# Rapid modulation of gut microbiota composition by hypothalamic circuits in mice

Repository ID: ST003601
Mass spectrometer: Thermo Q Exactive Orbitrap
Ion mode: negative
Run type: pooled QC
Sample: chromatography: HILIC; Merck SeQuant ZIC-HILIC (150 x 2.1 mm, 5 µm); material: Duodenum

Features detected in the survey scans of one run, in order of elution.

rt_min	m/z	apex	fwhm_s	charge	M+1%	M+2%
0.18	112.992	6.8e4	16	-	-	-
0.29	134.896	8.5e5	23	-	-	-
0.29	766.543	1.9e4	13	-	-	-
0.35	100.935	6.1e5	33	-	-	-
0.35	208.935	8.6e4	39	-	-	-
0.35	170.945	5.7e4	42	-	-	-
0.35	152.885	5.7e4	39	-	-	-
0.35	222.903	2.7e4	29	-	-	-
0.35	91.020	2.4e4	36	-	-	-
0.35	98.908	2.3e4	36	-	-	-
0.35	112.005	2.2e4	26	-	-	-
0.35	127.053	1.9e4	33	-	-	-
0.40	94.926	2.6e5	39	-	-	-
0.40	150.888	5.8e4	36	-	-	-
0.40	61.990	5.5e4	33	-	-	-
0.40	118.932	4.5e4	39	-	-	-
0.40	166.862	2.4e4	20	-	-	-
0.40	181.948	2.1e4	23	-	-	-
0.46	177.907	9.8e4	36	-	-	-
0.46	187.099	2.9e4	26	-	-	-
0.51	182.983	4.3e5	33	-	-	-
0.51	102.958	1.7e5	43	-	-	-
0.51	164.840	1.1e5	39	-	-	-
0.51	262.883	4.0e4	13	-	-	-
0.51	229.087	3.4e4	29	-	-	-
0.51	182.021	2.0e4	19	-	-	-
0.57	91.007	5.3e5	39	-	-	-
0.57	92.929	4.3e5	39	-	-	-
0.57	137.919	1.3e5	42	-	-	-
0.57	70.946	1.1e5	39	-	-	-
0.57	110.900	9.6e4	39	-	-	-
0.57	179.904	7.6e4	39	-	-	-
0.57	226.997	5.3e4	46	-	-	-
0.57	222.896	3.0e4	26	-	-	-
0.62	133.016	8.7e5	26	-	-	-
0.62	66.010	3.5e5	30	-	-	-
0.62	182.998	2.9e5	33	-	-	-
0.62	221.903	2.1e5	43	-	-	-
0.62	130.959	1.6e5	39	-	-	-
0.62	108.903	1.4e5	36	-	-	-
